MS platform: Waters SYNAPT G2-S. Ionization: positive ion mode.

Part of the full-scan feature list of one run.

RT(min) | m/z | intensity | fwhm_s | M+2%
18.34 | 1099.296 | 4.5e2 | 7 | -
18.35 | 442.050 | 6.2e2 | 17 | -
18.36 | 459.467 | 7.4e2 | 2 | -
18.36 | 1198.054 | 4.4e2 | 10 | -
18.36 | 875.231 | 3.9e2 | 7 | -
18.37 | 191.069 | 8.7e2 | 11 | -
18.37 | 133.029 | 7.2e2 | 1 | -
18.37 | 606.050 | 4.1e2 | 2 | -
18.37 | 249.070 | 3.7e2 | 4 | -
18.39 | 240.264 | 8.6e2 | 9 | -
18.39 | 538.151 | 8.8e2 | 19 | -
18.40 | 450.038 | 5.8e2 | 9 | -
18.40 | 1099.299 | 5.6e2 | 7 | -
18.40 | 877.237 | 4.4e2 | 2 | -
18.42 | 119.014 | 4.3e2 | 6 | -
18.43 | 713.049 | 8.5e2 | 4 | -
18.43 | 877.247 | 4.0e2 | 3 | -
18.43 | 141.034 | 5.6e2 | 2 | -
18.43 | 603.050 | 4.7e2 | 3 | -
18.44 | 391.048 | 4.7e2 | 8 | -
18.44 | 712.052 | 4.4e2 | 7 | -
18.44 | 349.105 | 4.2e2 | 2 | -
18.44 | 1025.277 | 6.6e2 | 23 | -
18.44 | 1194.061 | 6.0e2 | 6 | -
18.44 | 662.045 | 4.2e2 | 4 | -
18.45 | 609.047 | 4.2e2 | 7 | -
18.45 | 389.047 | 3.8e2 | 5 | -
18.45 | 906.226 | 8.1e2 | 3 | -
18.45 | 1196.060 | 6.0e2 | 9 | -
18.45 | 710.191 | 5.6e2 | 1 | -
18.45 | 1098.284 | 5.2e2 | 2 | -
18.45 | 1096.283 | 6.0e2 | 1 | -
18.45 | 230.243 | 4.3e2 | 3 | -
18.46 | 876.256 | 5.5e2 | 3 | -
18.46 | 984.253 | 5.5e2 | 5 | -
18.46 | 539.151 | 3.9e2 | 6 | -
18.49 | 762.199 | 7.7e2 | 11 | -
18.49 | 1170.304 | 7.7e2 | 3 | -
18.49 | 877.239 | 4.5e2 | 4 | -
18.49 | 609.042 | 4.4e2 | 3 | -
18.50 | 251.030 | 4.9e2 | 3 | -
18.51 | 688.192 | 4.8e2 | 6 | -
18.54 | 337.090 | 3.7e2 | 4 | -
18.55 | 1025.287 | 4.8e2 | 7 | -
18.55 | 715.045 | 6.7e2 | 15 | -
18.55 | 338.045 | 5.5e2 | 5 | -
18.55 | 442.054 | 4.9e2 | 4 | -
18.55 | 236.057 | 3.9e2 | 3 | -
18.56 | 799.238 | 4.6e2 | 4 | -
18.56 | 603.051 | 4.4e2 | 9 | -
18.57 | 1057.255 | 5.5e2 | 1 | -
18.58 | 1132.288 | 5.4e2 | 4 | -
18.59 | 281.046 | 3.7e2 | 9 | -
18.60 | 836.215 | 5.9e2 | 7 | -
18.60 | 1128.275 | 6.1e2 | 3 | -
18.60 | 877.243 | 5.2e2 | 8 | -
18.61 | 714.046 | 5.2e2 | 1 | -
18.61 | 713.058 | 4.5e2 | 2 | -
18.61 | 877.251 | 3.9e2 | 3 | -
18.61 | 607.043 | 7.0e2 | 6 | -
18.61 | 800.237 | 4.6e2 | 2 | -
18.61 | 609.039 | 4.3e2 | 2 | -
18.62 | 552.047 | 6.3e2 | 4 | -
18.62 | 251.029 | 5.3e2 | 4 | -
18.62 | 1098.297 | 8.7e2 | 3 | -
18.62 | 1196.053 | 5.6e2 | 3 | -
18.62 | 609.044 | 5.0e2 | 4 | -
18.62 | 689.187 | 4.0e2 | 2 | -
18.62 | 1058.264 | 5.5e2 | 2 | -
18.63 | 713.043 | 4.8e2 | 6 | -
18.63 | 242.278 | 3.7e2 | 5 | -
18.63 | 836.228 | 5.2e2 | 3 | -
18.63 | 362.361 | 5.1e2 | 7 | -
18.63 | 710.186 | 5.1e2 | 13 | -
18.66 | 230.243 | 3.8e2 | 5 | -
18.66 | 1132.300 | 5.1e2 | 3 | -
18.66 | 801.227 | 7.2e2 | 7 | -
18.66 | 391.047 | 4.7e2 | 3 | -
18.67 | 762.201 | 8.9e2 | 16 | -
18.67 | 1172.307 | 7.7e2 | 2 | -
18.67 | 875.233 | 5.8e2 | 4 | -
18.68 | 1057.276 | 7.5e2 | 2 | -
18.68 | 877.242 | 4.7e2 | 6 | -
18.69 | 614.167 | 4.9e2 | 8 | -
18.69 | 605.047 | 7.6e2 | 4 | -
18.70 | 182.186 | 4.4e2 | 9 | -
18.70 | 1100.295 | 3.7e2 | 4 | -
18.70 | 550.048 | 4.6e2 | 2 | -
18.70 | 609.043 | 4.5e2 | 10 | -
18.71 | 1192.072 | 5.2e2 | 8 | -
18.71 | 951.252 | 5.0e2 | 1 | -
18.71 | 281.043 | 4.0e2 | 4 | -
18.71 | 1194.062 | 5.3e2 | 14 | -
18.71 | 713.057 | 7.9e2 | 3 | -
18.71 | 550.615 | 7.0e2 | 5 | -
18.71 | 1196.049 | 3.8e2 | 1 | -
18.72 | 554.044 | 5.2e2 | 11 | -
18.72 | 1026.272 | 3.8e2 | 2 | -
18.72 | 1192.063 | 4.7e2 | 6 | -
18.72 | 1194.045 | 3.8e2 | 4 | -
18.72 | 391.044 | 8.4e2 | 2 | -
18.73 | 1025.280 | 6.7e2 | 23 | -
18.73 | 113.003 | 4.9e2 | 7 | -
18.73 | 951.263 | 7.7e2 | 7 | -
18.73 | 711.052 | 4.9e2 | 7 | -
18.73 | 263.100 | 3.8e2 | 7 | -
18.73 | 1174.310 | 3.8e2 | 8 | -
18.74 | 1132.280 | 6.1e2 | 5 | -
18.74 | 1059.269 | 4.4e2 | 8 | -
18.74 | 450.039 | 4.2e2 | 9 | -
18.78 | 1170.328 | 5.5e2 | 6 | -
18.78 | 607.054 | 3.7e2 | 8 | -
18.79 | 801.235 | 4.9e2 | 6 | -
18.83 | 951.268 | 5.7e2 | 4 | -
18.83 | 614.168 | 7.9e2 | 3 | -
18.83 | 607.045 | 6.9e2 | 6 | -
18.84 | 658.050 | 4.9e2 | 1 | -
18.84 | 1098.295 | 8.9e2 | 9 | -
18.84 | 1129.299 | 8.0e2 | 2 | -
18.84 | 539.150 | 4.2e2 | 2 | -
18.84 | 911.242 | 3.8e2 | 8 | -
18.84 | 836.219 | 6.0e2 | 10 | -
18.84 | 1132.296 | 5.2e2 | 2 | -
18.84 | 1198.054 | 3.8e2 | 16 | -
18.86 | 909.248 | 5.6e2 | 6 | -
18.86 | 336.046 | 4.0e2 | 3 | -
18.86 | 688.177 | 7.8e2 | 2 | -
18.86 | 537.147 | 6.8e2 | 3 | -
18.87 | 1169.323 | 6.2e2 | 2 | -
18.87 | 103.019 | 5.0e2 | 2 | -
18.87 | 236.057 | 3.9e2 | 6 | -
18.87 | 1172.299 | 4.2e2 | 4 | -
18.87 | 1198.060 | 3.8e2 | 2 | -
18.88 | 1058.272 | 6.3e2 | 6 | -
18.88 | 242.279 | 5.5e2 | 5 | -
18.88 | 393.042 | 7.2e2 | 5 | -
18.88 | 551.619 | 4.4e2 | 2 | -
18.89 | 876.256 | 4.8e2 | 2 | -
18.89 | 603.055 | 4.4e2 | 4 | -
18.89 | 258.273 | 4.0e2 | 13 | -
18.89 | 951.261 | 7.0e2 | 3 | -
18.89 | 1099.295 | 5.3e2 | 16 | -
18.90 | 909.224 | 7.2e2 | 4 | -
18.90 | 1057.281 | 7.1e2 | 2 | -
18.90 | 984.259 | 5.0e2 | 3 | -
18.90 | 442.166 | 4.0e2 | 16 | -
18.90 | 1172.314 | 8.1e2 | 6 | -
18.90 | 951.268 | 5.7e2 | 4 | -
18.90 | 836.224 | 5.2e2 | 3 | -
18.90 | 660.048 | 4.7e2 | 4 | -
18.90 | 710.189 | 4.4e2 | 4 | -
18.90 | 717.040 | 3.9e2 | 3 | -
18.93 | 1194.053 | 5.1e2 | 3 | -
18.93 | 711.053 | 5.2e2 | 13 | -
18.93 | 395.039 | 4.4e2 | 3 | -
18.94 | 495.056 | 4.9e2 | 3 | -
18.94 | 1129.303 | 8.1e2 | 1 | -
18.94 | 607.046 | 6.5e2 | 9 | -
18.94 | 763.198 | 3.7e2 | 19 | -
18.95 | 688.175 | 7.1e2 | 1 | -
18.95 | 1024.287 | 6.8e2 | 7 | -
18.95 | 1192.065 | 5.9e2 | 2 | -
18.95 | 983.269 | 5.4e2 | 1 | -
18.95 | 349.106 | 4.6e2 | 2 | -
18.95 | 539.154 | 4.2e2 | 4 | -
18.97 | 835.209 | 5.2e2 | 6 | -
18.97 | 519.128 | 4.1e2 | 6 | -
18.97 | 876.258 | 3.7e2 | 5 | -
18.97 | 605.054 | 7.1e2 | 6 | -
18.97 | 877.242 | 5.3e2 | 12 | -
18.97 | 714.045 | 4.4e2 | 9 | -
19.01 | 338.043 | 5.2e2 | 11 | -
19.03 | 1023.300 | 4.3e2 | 8 | -
19.03 | 1026.277 | 3.7e2 | 9 | -
19.03 | 1130.274 | 6.0e2 | 6 | -
19.03 | 340.040 | 5.5e2 | 8 | -
19.04 | 104.998 | 4.1e2 | 2 | -
19.04 | 837.216 | 3.8e2 | 10 | -
19.04 | 800.237 | 6.4e2 | 10 | -
19.04 | 715.047 | 5.3e2 | 3 | -
19.04 | 550.051 | 3.7e2 | 8 | -
19.05 | 910.236 | 7.7e2 | 9 | -
19.05 | 450.038 | 4.7e2 | 14 | -
19.05 | 1194.048 | 4.4e2 | 2 | -
19.06 | 1169.317 | 8.9e2 | 9 | -
19.06 | 442.050 | 6.4e2 | 6 | -
19.06 | 1025.268 | 3.8e2 | 8 | -
19.07 | 1173.319 | 5.1e2 | 13 | -
19.07 | 249.071 | 4.9e2 | 2 | -
19.07 | 711.062 | 4.0e2 | 10 | -
19.07 | 336.046 | 3.7e2 | 14 | -
19.09 | 836.218 | 6.9e2 | 11 | -
19.10 | 713.050 | 7.5e2 | 21 | -
19.10 | 1099.291 | 5.3e2 | 3 | -
19.11 | 802.231 | 4.2e2 | 22 | -
19.12 | 1169.307 | 6.2e2 | 2 | -
19.12 | 603.050 | 5.2e2 | 5 | -
19.12 | 614.159 | 4.1e2 | 2 | -
19.12 | 909.249 | 7.3e2 | 6 | -
19.12 | 1192.066 | 5.2e2 | 12 | -
19.12 | 237.022 | 3.9e2 | 3 | -
19.14 | 1198.053 | 5.0e2 | 9 | -
19.16 | 1129.304 | 6.5e2 | 3 | -
19.17 | 1194.063 | 4.8e2 | 16 | -
19.17 | 551.618 | 4.3e2 | 1 | -
19.17 | 1057.272 | 9.0e2 | 10 | -
19.17 | 605.049 | 7.8e2 | 6 | -
19.18 | 983.240 | 6.1e2 | 2 | -
19.19 | 762.204 | 8.8e2 | 3 | -
19.20 | 801.238 | 4.0e2 | 10 | -
19.22 | 119.014 | 4.9e2 | 4 | -
19.22 | 751.217 | 3.9e2 | 8 | -
19.25 | 552.051 | 4.2e2 | 4 | -
19.25 | 836.234 | 3.8e2 | 6 | -
19.27 | 538.159 | 4.9e2 | 7 | -
19.27 | 711.054 | 6.6e2 | 11 | -
19.27 | 607.051 | 6.3e2 | 4 | -
19.27 | 715.043 | 4.8e2 | 5 | -
19.27 | 337.089 | 3.9e2 | 9 | -
19.28 | 800.236 | 6.6e2 | 6 | -
19.28 | 1098.307 | 5.9e2 | 7 | -
19.28 | 115.019 | 5.5e2 | 10 | -
19.28 | 1132.286 | 5.1e2 | 8 | -
19.28 | 820.080 | 3.7e2 | 2 | -
19.29 | 1097.310 | 6.4e2 | 3 | -
19.31 | 1100.296 | 3.8e2 | 3 | -
19.33 | 550.614 | 6.7e2 | 3 | -
19.33 | 450.035 | 4.2e2 | 3 | -
19.34 | 877.244 | 5.9e2 | 2 | -
19.34 | 1196.062 | 5.0e2 | 8 | -
19.34 | 230.243 | 4.9e2 | 11 | -
19.34 | 1058.266 | 6.1e2 | 6 | -
19.34 | 950.249 | 5.2e2 | 1 | -
19.34 | 876.259 | 4.2e2 | 5 | -
19.35 | 1095.284 | 5.9e2 | 3 | -
19.35 | 1194.057 | 5.7e2 | 12 | -
19.35 | 710.192 | 4.4e2 | 13 | -
19.35 | 689.182 | 4.1e2 | 8 | -
19.36 | 614.173 | 5.8e2 | 4 | -
19.36 | 338.043 | 5.6e2 | 25 | -
19.38 | 603.052 | 4.0e2 | 5 | -
19.38 | 715.049 | 6.3e2 | 7 | -
19.38 | 1099.300 | 6.2e2 | 14 | -
19.38 | 503.037 | 5.3e2 | 4 | -
19.38 | 818.082 | 3.7e2 | 6 | -
19.38 | 495.052 | 5.7e2 | 15 | -
19.38 | 242.281 | 5.7e2 | 4 | -
19.38 | 442.167 | 5.2e2 | 13 | -
19.38 | 711.052 | 4.8e2 | 5 | -
19.38 | 714.051 | 4.3e2 | 13 | -
19.38 | 281.045 | 4.3e2 | 4 | -
19.38 | 258.274 | 4.2e2 | 13 | -
19.41 | 1173.320 | 4.1e2 | 10 | -
19.41 | 1025.281 | 6.7e2 | 9 | -
19.41 | 605.048 | 6.3e2 | 2 | -
19.41 | 609.045 | 4.3e2 | 3 | -
19.42 | 801.228 | 7.3e2 | 19 | -
19.42 | 450.038 | 6.4e2 | 2 | -
19.42 | 336.094 | 4.7e2 | 10 | -
19.42 | 552.049 | 4.4e2 | 5 | -
19.43 | 1198.059 | 4.1e2 | 8 | -
19.44 | 1095.308 | 8.9e2 | 4 | -
19.44 | 1192.065 | 4.2e2 | 10 | -
19.45 | 355.064 | 6.7e2 | 16 | -
19.45 | 660.048 | 4.3e2 | 12 | -
19.45 | 984.249 | 7.2e2 | 5 | -
19.48 | 459.468 | 6.6e2 | 6 | -
19.51 | 688.178 | 5.9e2 | 6 | -
19.51 | 1026.281 | 4.1e2 | 14 | -
19.52 | 1194.067 | 6.5e2 | 11 | -
19.52 | 763.200 | 4.5e2 | 4 | -
19.52 | 751.220 | 3.7e2 | 8 | -
19.52 | 877.251 | 3.8e2 | 6 | -
19.54 | 538.156 | 7.6e2 | 3 | -
19.54 | 1058.265 | 6.8e2 | 6 | -
19.55 | 605.051 | 6.2e2 | 10 | -
19.55 | 281.046 | 4.6e2 | 3 | -
19.55 | 751.213 | 4.6e2 | 3 | -
19.55 | 819.083 | 3.9e2 | 10 | -
19.55 | 836.219 | 6.8e2 | 14 | -
19.55 | 799.225 | 8.0e2 | 3 | -
19.57 | 395.038 | 4.6e2 | 10 | -
19.57 | 660.044 | 4.3e2 | 4 | -
19.58 | 951.261 | 7.4e2 | 24 | -
19.58 | 1172.305 | 5.0e2 | 4 | -
19.59 | 391.045 | 5.9e2 | 19 | -
19.59 | 802.232 | 5.5e2 | 3 | -
19.59 | 161.041 | 7.8e2 | 12 | -
19.59 | 503.096 | 3.9e2 | 16 | -
19.64 | 182.187 | 5.4e2 | 18 | -
19.65 | 876.232 | 4.0e2 | 8 | -
19.65 | 1190.063 | 3.9e2 | 6 | -
19.68 | 614.171 | 7.8e2 | 7 | -
19.68 | 415.026 | 4.6e2 | 9 | -
19.68 | 516.530 | 4.1e2 | 7 | -
19.68 | 802.227 | 4.1e2 | 8 | -
19.74 | 605.049 | 5.3e2 | 11 | -
19.74 | 603.054 | 4.0e2 | 16 | -
19.74 | 710.194 | 3.7e2 | 9 | -
19.74 | 191.071 | 4.4e2 | 6 | -
19.74 | 660.049 | 3.8e2 | 13 | -
19.75 | 910.240 | 6.1e2 | 1 | -
19.75 | 1058.264 | 5.1e2 | 8 | -
19.75 | 59.060 | 3.9e2 | 5 | -
19.75 | 503.040 | 8.0e2 | 25 | -
19.75 | 1173.308 | 4.6e2 | 10 | -
19.76 | 1173.323 | 4.1e2 | 10 | -
19.76 | 1192.061 | 5.3e2 | 7 | -
19.76 | 1099.307 | 4.9e2 | 3 | -
19.76 | 1026.284 | 4.8e2 | 4 | -
19.76 | 714.047 | 4.7e2 | 6 | -
19.76 | 660.050 | 3.7e2 | 4 | -
19.80 | 713.058 | 5.3e2 | 6 | -
19.80 | 910.231 | 5.2e2 | 5 | -
19.80 | 1192.077 | 4.1e2 | 4 | -
19.80 | 1025.295 | 3.7e2 | 5 | -
19.80 | 1099.295 | 5.6e2 | 12 | -
19.80 | 258.273 | 5.2e2 | 10 | -
19.80 | 689.180 | 4.6e2 | 9 | -
19.80 | 877.238 | 4.1e2 | 3 | -
19.81 | 909.245 | 7.0e2 | 3 | -
19.82 | 1173.323 | 6.0e2 | 3 | -
19.82 | 395.039 | 4.6e2 | 5 | -
19.82 | 1194.075 | 4.2e2 | 6 | -
19.85 | 1172.326 | 7.0e2 | 3 | -
19.85 | 1026.282 | 3.9e2 | 4 | -
19.88 | 1058.273 | 6.5e2 | 18 | -
19.88 | 802.227 | 4.3e2 | 4 | -
19.91 | 362.362 | 5.4e2 | 5 | -
19.91 | 1174.312 | 3.7e2 | 8 | -
19.92 | 1132.297 | 5.4e2 | 10 | -
19.92 | 236.057 | 4.0e2 | 11 | -
19.92 | 1171.328 | 7.3e2 | 6 | -
19.92 | 161.043 | 5.9e2 | 9 | -
19.92 | 712.048 | 4.5e2 | 8 | -
19.92 | 984.267 | 3.9e2 | 6 | -
19.97 | 336.088 | 3.8e2 | 7 | -
19.97 | 521.971 | 3.8e2 | 9 | -
19.97 | 983.270 | 3.8e2 | 9 | -
19.97 | 1172.298 | 4.0e2 | 9 | -
19.98 | 605.053 | 4.8e2 | 3 | -
19.98 | 952.258 | 4.1e2 | 6 | -
20.03 | 338.043 | 6.2e2 | 14 | -
20.03 | 1058.279 | 4.4e2 | 8 | -
20.03 | 836.219 | 8.8e2 | 15 | -
20.04 | 688.195 | 4.5e2 | 3 | -
20.04 | 236.060 | 4.1e2 | 5 | -
20.04 | 1026.279 | 4.7e2 | 2 | -
20.04 | 124.085 | 4.5e2 | 5 | -
20.05 | 1099.289 | 4.3e2 | 5 | -
20.05 | 799.236 | 8.3e2 | 3 | -
20.05 | 911.235 | 4.8e2 | 3 | -
20.05 | 878.241 | 4.4e2 | 6 | -
20.05 | 258.273 | 4.4e2 | 24 | -
20.07 | 1057.261 | 7.4e2 | 4 | -
20.07 | 835.229 | 6.4e2 | 7 | -
20.07 | 1132.295 | 4.6e2 | 4 | -
20.08 | 393.042 | 6.3e2 | 7 | -
20.08 | 609.045 | 5.2e2 | 3 | -
20.08 | 1196.059 | 5.4e2 | 8 | -
20.09 | 603.052 | 4.2e2 | 28 | -
20.09 | 550.615 | 8.7e2 | 20 | -
20.09 | 801.228 | 7.0e2 | 25 | -
20.09 | 952.263 | 3.8e2 | 12 | -
20.09 | 1128.272 | 3.7e2 | 4 | -
20.10 | 877.247 | 6.5e2 | 8 | -
20.10 | 1194.058 | 6.2e2 | 12 | -
20.10 | 1132.289 | 5.6e2 | 10 | -
20.11 | 340.040 | 5.3e2 | 12 | -
20.11 | 711.044 | 3.7e2 | 9 | -
20.12 | 487.496 | 7.0e2 | 32 | -
20.12 | 605.049 | 7.0e2 | 13 | -
20.12 | 836.227 | 5.4e2 | 2 | -
20.12 | 391.045 | 6.0e2 | 12 | -
20.12 | 1058.269 | 6.0e2 | 9 | -
20.12 | 230.241 | 4.5e2 | 4 | -
20.14 | 909.248 | 6.4e2 | 3 | -
20.14 | 660.049 | 4.5e2 | 13 | -
20.14 | 763.198 | 5.4e2 | 4 | -
20.14 | 1192.064 | 5.0e2 | 16 | -
20.15 | 876.253 | 8.6e2 | 6 | -
20.15 | 751.217 | 5.5e2 | 7 | -
20.16 | 614.168 | 7.6e2 | 6 | -
20.16 | 984.260 | 5.6e2 | 5 | -
20.16 | 346.173 | 9.0e2 | 6 | -
20.16 | 1098.301 | 7.8e2 | 4 | -
20.16 | 1131.294 | 6.1e2 | 9 | -
20.21 | 389.047 | 4.2e2 | 3 | -
20.21 | 1099.284 | 3.8e2 | 6 | -
20.22 | 688.193 | 4.3e2 | 7 | -
20.25 | 835.208 | 6.2e2 | 8 | -
20.25 | 1194.069 | 5.2e2 | 4 | -
20.25 | 819.084 | 4.0e2 | 4 | -
20.26 | 191.069 | 8.6e2 | 21 | -
20.26 | 237.019 | 6.1e2 | 4 | -
20.27 | 338.043 | 5.8e2 | 3 | -
20.27 | 554.044 | 5.3e2 | 7 | -
20.27 | 283.169 | 4.1e2 | 3 | -
20.27 | 442.165 | 3.8e2 | 8 | -
20.27 | 713.046 | 7.3e2 | 9 | -
